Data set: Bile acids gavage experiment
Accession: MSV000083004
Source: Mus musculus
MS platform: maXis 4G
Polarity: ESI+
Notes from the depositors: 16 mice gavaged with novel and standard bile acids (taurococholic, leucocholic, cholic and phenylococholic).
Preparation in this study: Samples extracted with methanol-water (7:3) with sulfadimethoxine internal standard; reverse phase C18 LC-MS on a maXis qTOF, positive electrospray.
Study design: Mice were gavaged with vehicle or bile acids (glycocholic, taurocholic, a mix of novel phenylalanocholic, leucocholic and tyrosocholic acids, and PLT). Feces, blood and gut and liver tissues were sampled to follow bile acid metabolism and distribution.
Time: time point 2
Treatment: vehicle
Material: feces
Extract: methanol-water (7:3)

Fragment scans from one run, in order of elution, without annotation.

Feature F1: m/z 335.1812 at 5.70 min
M/Z,Abundance [%]
180.1033,100
242.0681,22
240.0542,17
121.0908,14
196.0596,12
258.0654,11
138.0919,7
181.1086,6
110.9825,6
224.0639,6
214.0744,6
168.0312,6
204.0266,6
79.0624,5
169.0914,5
124.0771,5
135.1061,5
91.0548,5
311.0934,5
225.0464,5
210.0919,5
200.0667,5

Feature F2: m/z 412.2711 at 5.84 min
M/Z,Abundance [%]
357.2759,100
358.2820,42
410.2599,32
161.1341,30
410.2914,26
135.1206,25
409.2530,22
339.2712,18
107.0943,18
189.1669,18
133.1019,17
211.1479,16
176.1508,16
195.1420,16
147.1210,16
247.1557,15
163.1147,13
201.1671,13
359.2855,13
370.8798,13
149.1291,12
163.1470,12

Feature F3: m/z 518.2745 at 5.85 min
M/Z,Abundance [%]
449.2604,100
431.2461,90
467.2649,42
447.2413,41
465.2455,37
413.2364,37
414.2368,23
432.2517,18
450.2600,18
466.2531,16
515.3549,16
448.2397,13
150.1270,13
495.2592,12
180.1044,10
498.3247,10
123.0506,9
156.0852,9
516.3237,9
515.2673,8
159.0807,8
147.0525,8

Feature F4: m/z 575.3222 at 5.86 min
M/Z,Abundance [%]
271.1798,100
299.1746,62
272.1850,28
319.1852,27
412.2612,16
172.1179,13
158.0956,12
116.0743,12
206.0970,12
347.1806,10
300.1740,9
124.1146,8
320.1866,6
123.1198,6
229.1512,6
271.1345,6
449.2539,6
203.1145,5
333.2277,5
575.3224,5
312.2263,5
135.0952,5

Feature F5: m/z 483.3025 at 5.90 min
M/Z,Abundance [%]
483.3046,100
228.0528,17
256.0409,15
203.0558,14
274.0560,10
465.2983,10
435.2466,9
437.2556,7
121.1051,7
402.2195,7
135.1192,6
216.1864,6
375.1899,6
481.2911,6
165.0925,6
162.1146,6
133.1060,5
358.1940,5
159.1207,5
219.0933,5
98.0670,5
304.1548,5

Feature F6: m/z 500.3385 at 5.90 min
M/Z,Abundance [%]
500.3401,100
184.0695,13
483.3137,12
498.3270,11
105.0753,11
227.1767,11
428.1544,10
341.2072,10
455.0453,10
128.0181,10
211.1492,9
497.3284,9
106.0803,9
121.1096,9
100.0841,9
217.0905,8
342.2034,8
350.2500,8
97.1061,8
323.2006,8
404.6718,8
200.1133,8

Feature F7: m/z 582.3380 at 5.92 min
M/Z,Abundance [%]
146.0622,100
174.0559,40
192.0661,40
147.0649,9
175.0607,5
355.2654,4

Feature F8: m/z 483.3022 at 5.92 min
M/Z,Abundance [%]
483.3059,100
228.0467,34
119.0888,15
333.2394,14
256.0483,14
341.1285,11
95.0910,7
353.1993,7
203.0430,7
335.1800,6
209.1203,6
425.1572,6
151.0773,6
77.0439,6
481.2858,5
435.2434,5
116.0757,5
287.8410,5
215.1410,5
191.0696,5
289.1473,5
203.1437,5

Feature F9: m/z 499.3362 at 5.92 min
M/Z,Abundance [%]
499.3371,100
497.3229,15
123.0489,13
342.2075,9
382.8166,7
159.1177,7
337.2108,7
478.2568,7
96.0537,7
214.1656,7
337.2456,7
163.1532,6
112.9751,6
371.2092,6
193.0457,6
200.1433,6
395.2165,6
137.1474,6
219.1369,6
335.2792,6
165.0914,5
122.1092,5

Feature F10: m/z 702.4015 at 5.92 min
M/Z,Abundance [%]
333.1785,100
334.1801,47
474.2558,21
287.1791,13
446.2676,13
229.1549,9
315.1655,8
402.2355,8
428.2594,8
644.0093,8
504.2142,6
215.1478,6
208.0604,6
199.1818,5
359.2239,5
367.1820,5
416.0992,5
499.2712,5
659.1741,5
116.0703,5
522.2562,5
526.2989,5

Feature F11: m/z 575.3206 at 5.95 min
M/Z,Abundance [%]
271.1801,100
299.1718,44
319.1821,25
272.1812,13
158.1000,11
206.0980,11
172.1171,10
229.1534,9
347.1799,8
300.1767,5
124.1143,5
116.0725,4
412.2639,4
413.2682,3
105.0741,3

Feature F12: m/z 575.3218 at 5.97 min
M/Z,Abundance [%]
271.1788,100
299.1739,35
319.1814,25
272.1816,23
172.1176,9
206.1031,9
347.1758,9
158.0970,8
229.1560,8
412.2554,6
300.1727,4
124.1144,4

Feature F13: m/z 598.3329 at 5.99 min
M/Z,Abundance [%]
162.0569,100
208.0606,92
190.0515,61
355.2608,44
180.1030,16
163.0598,11
356.2648,11
337.2534,9
209.0647,9
462.2701,7
199.1463,6
191.0529,5
159.1167,4
319.2373,4
227.1414,4
147.1226,3

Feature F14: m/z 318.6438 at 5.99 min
M/Z,Abundance [%]
282.0263,100
256.0465,27
264.0178,26
246.0070,24
300.0394,20
238.0384,16
202.0132,11
145.1066,11
192.0367,10
283.0283,9
254.0353,9
133.1051,9
199.1480,8
174.0290,8
265.0215,8
107.0913,7
180.1045,7
228.0510,7
165.0934,7
105.0749,6
211.1457,6
220.0268,6

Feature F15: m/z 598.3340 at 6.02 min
M/Z,Abundance [%]
162.0566,100
208.0595,96
190.0501,49
355.2600,46
180.1023,28
462.2648,20
337.2495,19
356.2637,19
146.0628,16
209.0621,14
303.1698,9
181.1055,8
437.1971,8
191.0564,7
209.1354,7
215.1764,7
192.0693,6
338.2564,6
163.0578,5
227.1809,5
273.1902,5
247.1704,5

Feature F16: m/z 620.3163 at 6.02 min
M/Z,Abundance [%]
230.0411,100
620.3127,35
539.9986,22
413.2627,18
437.1891,12
231.0466,10
558.0109,10
477.9889,10
484.2461,9
396.2603,5
485.2597,4
502.2498,4
149.0083,4
455.9731,4
414.2802,4
148.0091,3
267.9396,3
315.1629,3
414.9647,3
431.2583,3
395.2548,3
413.9801,3

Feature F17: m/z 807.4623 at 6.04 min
M/Z,Abundance [%]
437.1905,100
438.1913,24
393.2613,10
439.2028,6
391.2461,4
243.1412,3
636.2800,3

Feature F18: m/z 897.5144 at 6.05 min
M/Z,Abundance [%]
437.1878,100
483.3060,38
438.1896,26
484.3087,22
439.1980,10
636.2827,10
481.2831,9
86.1012,8
621.3345,8
120.0811,7
215.0605,7
457.3406,7
847.4326,7
244.1288,7
190.0546,6
596.7822,6
482.2886,6
171.1085,6
735.2601,6
486.3312,6
775.0862,6
871.5853,6

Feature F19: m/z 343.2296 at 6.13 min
M/Z,Abundance [%]
335.1893,100
181.0502,94
302.2170,50
197.0792,37
325.2272,31
247.0957,29
121.0914,28
325.6820,27
293.2109,27
81.0766,26
161.1237,25
325.7237,25
317.1777,25
231.0536,23
185.1423,23
249.0926,23
91.0582,23
273.1100,23
193.0483,22
227.0983,22
203.0532,22
182.9729,22

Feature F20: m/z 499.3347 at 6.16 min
M/Z,Abundance [%]
499.3383,100
497.3569,28
431.2396,11
433.2811,11
147.1183,10
479.3018,10
167.0309,9
449.2500,9
195.1439,8
217.2069,8
213.1642,7
480.3223,7
399.2650,7
357.2811,7
135.0823,6
135.1185,6
185.0431,6
207.1006,6
481.3439,6
208.9684,6
195.0119,5
297.0874,5

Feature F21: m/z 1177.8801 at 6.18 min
M/Z,Abundance [%]
785.5912,100
357.2766,87
786.5941,77
375.2872,47
358.2801,23
787.5968,21
767.5797,14
376.2906,12
768.5830,8
393.2975,8

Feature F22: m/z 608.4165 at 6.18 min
M/Z,Abundance [%]
357.2767,100
358.2800,24
449.2552,8
467.2664,7
339.2687,5
608.4198,4
359.2815,3
412.2715,3

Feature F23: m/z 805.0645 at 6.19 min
M/Z,Abundance [%]
415.2794,100
608.4182,31
608.9200,28
416.2830,18
433.2902,16
357.2772,13
609.4209,12
410.3237,8
375.2871,4
358.2801,4
609.9222,3

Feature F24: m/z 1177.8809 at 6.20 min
M/Z,Abundance [%]
357.2769,100
785.5909,100
786.5944,54
375.2873,47
358.2801,27
787.5969,14
376.2908,12
767.5800,12
393.2974,7
768.5851,6
339.2667,3

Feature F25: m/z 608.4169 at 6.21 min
M/Z,Abundance [%]
357.2767,100
358.2797,23
449.2552,9
339.2679,7
467.2671,6
608.4153,4
359.2829,3

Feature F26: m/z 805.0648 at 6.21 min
M/Z,Abundance [%]
415.2788,100
416.2821,17
433.2906,17
608.4179,15
608.9195,14
357.2764,10
410.3234,6
609.4213,5
434.2931,4
375.2859,3

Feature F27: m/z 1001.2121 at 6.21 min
M/Z,Abundance [%]
608.4182,100
608.9174,92
609.4268,41
357.2760,31
823.5243,18
805.0740,16
804.5645,14
609.9188,13
375.2784,12
785.5921,10
824.5516,10
606.3214,9
805.5914,9
358.2799,9
415.2804,8
610.4017,8
606.4091,8
609.2596,7
610.4396,7
607.3467,7
963.4574,7
415.3172,7

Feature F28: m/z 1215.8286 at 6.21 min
M/Z,Abundance [%]
823.5370,100
824.5407,50
825.5477,17
431.2514,14
823.4673,5
829.5396,3
826.5518,3
432.2563,3

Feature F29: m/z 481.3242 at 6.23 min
M/Z,Abundance [%]
481.3287,100
437.2616,74
357.2756,20
306.2787,18
438.2625,16
397.2717,15
135.1193,15
431.2402,13
307.2844,12
184.0748,10
341.2072,10
432.2517,9
313.2039,9
133.1045,9
191.1066,9
149.1364,8
450.2594,8
413.2356,7
181.0856,7
183.1204,7
261.1738,7
339.2677,7

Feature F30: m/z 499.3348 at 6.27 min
M/Z,Abundance [%]
499.3354,100
497.3203,12
333.2403,6
184.0737,4
359.1956,4
433.2664,3
246.9880,3
339.2626,3
165.0901,3
140.0871,3
140.9632,3
249.0921,3
164.0101,3
146.0880,3
481.3115,3
296.1535,2
354.3260,2
377.8516,2
385.1854,2
237.0656,2
295.2318,2
336.0327,2

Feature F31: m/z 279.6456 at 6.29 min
M/Z,Abundance [%]
184.0741,100
125.0036,45
216.9773,45
240.0979,29
181.0232,18
86.1035,16
131.0038,12
149.0148,12
228.9755,12
104.1093,12
183.0326,11
154.9453,9
136.9382,9
112.9953,9
167.0285,9
190.9613,9
217.0736,7
165.0070,7
210.9253,7
147.0005,7
133.1053,7
225.1358,7

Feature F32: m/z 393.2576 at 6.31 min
M/Z,Abundance [%]
393.2578,100
85.0334,24
391.2360,11
233.0667,8
251.0971,8
145.1060,8
213.1640,7
191.1910,7
242.1307,7
275.7774,7
188.0052,6
96.0503,6
137.0684,6
175.0398,6
95.0900,6
193.0704,6
195.0753,6
240.1782,6
127.0562,6
144.1036,6
335.2016,6
355.2733,6

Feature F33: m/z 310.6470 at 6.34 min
M/Z,Abundance [%]
266.0336,100
240.0536,36
248.0228,22
238.0384,19
220.0282,12
230.0128,10
222.0485,9
145.1049,9
267.0371,8
284.0401,8
185.1282,8
135.1207,8
227.1775,7
105.0748,7
213.1619,7
171.1144,7
207.1350,7
268.0389,6
147.1136,6
157.1063,6
159.1204,5
107.0910,5

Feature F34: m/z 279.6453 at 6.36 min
M/Z,Abundance [%]
184.0738,100
104.1106,39
216.9797,36
190.9635,27
125.0029,24
228.9798,21
149.0140,19
112.9948,15
198.9686,13
131.0047,12
172.9532,11
136.9339,11
86.1009,9
185.0791,8
210.9663,7
258.0408,7
167.0258,6
162.9471,6
244.0255,6
180.9565,5
139.0343,5
240.1025,5

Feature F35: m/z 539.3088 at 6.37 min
M/Z,Abundance [%]
483.2459,100
104.1112,52
502.3275,9
539.3130,8
484.2492,8
337.2730,5
146.9841,4
509.7755,3

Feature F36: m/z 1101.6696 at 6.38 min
M/Z,Abundance [%]
520.3383,100
521.3394,25
104.1103,11
542.3223,8
522.3428,7
543.3221,6
502.3297,3

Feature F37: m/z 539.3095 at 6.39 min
M/Z,Abundance [%]
483.2466,100
104.1113,65
484.2511,8
337.2720,8
146.9833,7
502.3240,6
240.0985,3

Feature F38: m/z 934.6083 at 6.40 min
M/Z,Abundance [%]
542.3184,100
543.3264,41
104.1099,34
483.2455,22
544.3315,9
521.3364,5
520.3202,4
184.0748,3

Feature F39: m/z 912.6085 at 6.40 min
M/Z,Abundance [%]
520.3354,100
542.3206,60
104.1118,25
521.3466,24
184.0744,15
543.3201,12
483.2357,7
105.1127,5
437.1971,4
391.2530,4
484.2351,4
86.1019,3

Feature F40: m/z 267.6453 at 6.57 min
M/Z,Abundance [%]
184.0739,100
216.9780,42
190.9648,32
149.0143,28
198.9671,22
228.9784,20
112.9950,20
125.0029,19
104.1124,17
131.0034,16
163.0169,15
86.1014,12
154.9410,10
162.9521,8
172.9520,8
246.9868,7
258.0418,7
240.0970,7
136.9350,6
217.9852,6
185.0796,6
118.9215,5

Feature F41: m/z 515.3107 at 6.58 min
M/Z,Abundance [%]
459.2467,100
104.1112,58
460.2489,9
478.3280,8
313.2722,6
146.9845,6
86.1026,4

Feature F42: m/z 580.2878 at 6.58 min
M/Z,Abundance [%]
104.1113,100
216.9814,36
534.2886,26
479.2675,21
478.2606,19
192.0628,18
467.2126,17
184.0731,16
475.2113,15
449.2000,15
580.2853,14
105.1148,14
437.1999,12
198.9654,11
314.0702,10
476.2140,10
254.9946,9
578.2726,8
312.0556,8
107.0920,8
149.1384,8
552.2965,8

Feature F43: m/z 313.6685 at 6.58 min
M/Z,Abundance [%]
184.0745,100
228.9783,26
104.1126,23
167.0247,17
109.1036,13
198.9683,12
190.9607,11
216.9708,11
258.0430,11
181.0275,10
236.9874,10
246.9840,9
149.0144,9
112.9965,9
234.9330,8
210.9665,8
240.1040,7
136.9317,7
273.0068,7
244.0226,7
188.9734,7
212.0100,6

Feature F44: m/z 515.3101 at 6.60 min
M/Z,Abundance [%]
459.2461,100
104.1115,51
313.2737,11
146.9831,6
460.2469,6
478.3271,3

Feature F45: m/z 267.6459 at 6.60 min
M/Z,Abundance [%]
184.0735,100
216.9793,45
228.9780,38
104.1096,36
198.9685,30
112.9963,24
190.9642,22
162.9488,19
172.9518,18
125.0045,17
149.0120,17
192.9564,17
136.9322,16
180.9570,15
185.0817,9
210.9689,9
133.1030,9
240.0234,7
246.9862,7
131.0036,6
244.0271,6
217.9923,6

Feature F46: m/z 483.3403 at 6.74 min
M/Z,Abundance [%]
483.3407,100
184.0785,16
104.1110,12
155.0151,7
313.2668,7
351.1861,7
246.9907,6
437.2608,5
266.0321,5
333.2325,4
109.1048,4
137.0658,4
312.1774,4
215.1847,4
181.0308,4
137.1314,4
451.2493,4
440.2615,4
174.0557,4
177.0967,4
203.0211,4
117.0765,4

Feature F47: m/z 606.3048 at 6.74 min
M/Z,Abundance [%]
104.1119,100
504.2717,24
230.0439,23
604.3172,19
475.2147,18
505.2831,11
214.0464,9
504.2318,9
81.0776,8
104.0854,7
254.9855,7
339.2141,7
231.0428,7
501.2251,7
340.2198,7
251.1304,7
184.0794,6
314.0869,6
165.1297,6
561.3021,6
198.9723,6
216.9744,6

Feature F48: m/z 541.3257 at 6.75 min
M/Z,Abundance [%]
485.2615,100
104.1112,63
486.2615,6
86.1020,6
146.9852,5
339.2903,4
504.3477,3
483.2447,3

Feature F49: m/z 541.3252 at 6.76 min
M/Z,Abundance [%]
485.2571,100
104.1098,48
539.3147,46
339.2897,12
146.9830,10
486.2609,6
504.3468,5
484.2437,5
427.1067,5
541.3182,5
184.0779,4
483.2471,4
86.1019,4
211.0928,4
485.1737,3
199.0275,3
254.0983,3

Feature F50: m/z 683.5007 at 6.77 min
M/Z,Abundance [%]
683.5077,100
393.2572,13
485.2680,10
522.3597,7
179.1086,6
394.2688,6
417.1736,5
585.0294,5
407.1996,5
185.0566,5
197.0918,5
350.7299,5
321.2083,5
456.2987,5
356.2144,4
210.9764,4
544.3355,4
133.0895,4
587.2806,4
415.2445,4
313.1688,4
371.1432,4

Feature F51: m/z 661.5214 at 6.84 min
M/Z,Abundance [%]
279.2320,100
261.2192,36
280.2354,28
297.2396,24
173.1183,15
357.2755,15
121.1073,12
195.1387,11
243.2142,10
133.1061,10
109.1061,10
175.1572,9
209.1535,9
244.2169,8
123.1200,7
165.1293,7
329.2033,6
184.0792,6
550.2795,6
132.0884,6
311.2665,6
145.0969,6

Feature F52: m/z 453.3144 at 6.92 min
M/Z,Abundance [%]
453.3132,100
115.0399,31
137.0618,20
415.2736,10
355.2109,8
168.0136,8
120.0844,7
337.2021,7
248.0253,7
433.2763,7
295.1462,6
245.1436,5
98.9841,5
204.9319,5
185.1389,5
437.4334,5
229.0420,5
333.1698,5
117.0373,5
389.3109,5
143.1014,5

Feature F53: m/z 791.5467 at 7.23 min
M/Z,Abundance [%]
451.2698,100
433.2584,22
452.2857,14
320.2514,11
415.2695,10
351.1776,10
195.1446,9
104.1151,9
415.2399,9
319.2109,8
121.1055,7
353.2111,7
453.2185,7
615.2565,7
207.1386,6
231.1847,6
534.2694,6
375.2513,6
137.1337,6
335.1531,6
359.2307,6
453.3173,6

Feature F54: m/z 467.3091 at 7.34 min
M/Z,Abundance [%]
467.3097,100
317.2428,39
318.2490,8
194.1272,7
294.3122,3
157.0203,2
295.1610,1
204.1774,1
151.0801,1
145.1057,1
263.0337,1
193.1231,1

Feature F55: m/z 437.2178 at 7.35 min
M/Z,Abundance [%]
335.1852,100
317.1769,64
318.1788,41
336.1965,15
191.0646,11
353.2004,9
319.1980,9
114.0987,8
267.1071,8
130.9958,7
184.0710,7
177.1698,7
193.1313,7
201.1569,7
255.2089,7
235.1115,6
322.2303,6
323.2098,6
277.2182,6
372.2737,6
271.0160,6
287.2755,6

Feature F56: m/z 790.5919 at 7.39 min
M/Z,Abundance [%]
467.3131,100
468.3137,26
466.3107,10
469.3267,6
346.2737,5

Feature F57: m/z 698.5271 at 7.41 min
M/Z,Abundance [%]
346.2712,100
347.2735,25
375.2522,23
376.2534,5
349.2309,4
345.2376,4

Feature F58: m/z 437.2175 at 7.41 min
M/Z,Abundance [%]
335.1882,100
317.1772,90
318.1776,22
336.1908,14
131.0065,7
149.0157,6
317.1089,5
163.1473,5
279.1244,5
147.0765,5
177.0098,5
257.1055,4
366.3242,4
421.3575,4
337.2009,4
353.1784,4
157.1051,4
339.2111,4
225.0067,4
167.0291,4
201.1821,4
211.0305,4

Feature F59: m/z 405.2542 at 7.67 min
M/Z,Abundance [%]
123.0460,100
151.0776,53
163.0788,40
349.1920,39
203.1188,26
188.1091,24
149.0622,23
405.2533,23
347.1757,20
389.2177,17
137.0627,17
147.1205,16
216.1398,16
403.2895,15
123.1185,14
95.0874,13
109.1051,13
148.1219,13
135.0054,12
93.0745,11
163.1480,11
173.1302,10

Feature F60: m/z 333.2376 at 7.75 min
M/Z,Abundance [%]
91.0598,100
240.2671,58
241.2714,13
92.0611,13
311.2812,6
230.0959,5
317.1322,5
235.1198,4
96.0592,4
112.9984,4
81.0748,4

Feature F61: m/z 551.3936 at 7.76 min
M/Z,Abundance [%]
374.2563,100
374.7590,59
243.1432,50
337.2027,46
197.1204,28
263.2354,20
375.2596,19
149.0139,13
393.2280,12
167.0241,11
206.1243,8
375.7608,7
223.0515,7
355.2142,7
319.1924,7
337.2700,6
376.2573,5
131.0047,5
112.0312,5
137.1373,5
394.2271,4
244.1439,4

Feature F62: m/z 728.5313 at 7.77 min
M/Z,Abundance [%]
377.2637,100
374.2558,40
374.7573,19
378.2673,12
375.2578,5

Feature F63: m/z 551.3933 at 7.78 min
M/Z,Abundance [%]
374.2558,100
374.7556,41
243.1425,28
337.2043,24
197.1194,24
375.2590,13
206.1266,13
393.2282,13
263.2356,11
167.0255,9
223.0497,9
149.0140,8
337.2752,6
375.7622,5
355.2124,5
264.2386,4
338.2037,4
319.1909,3
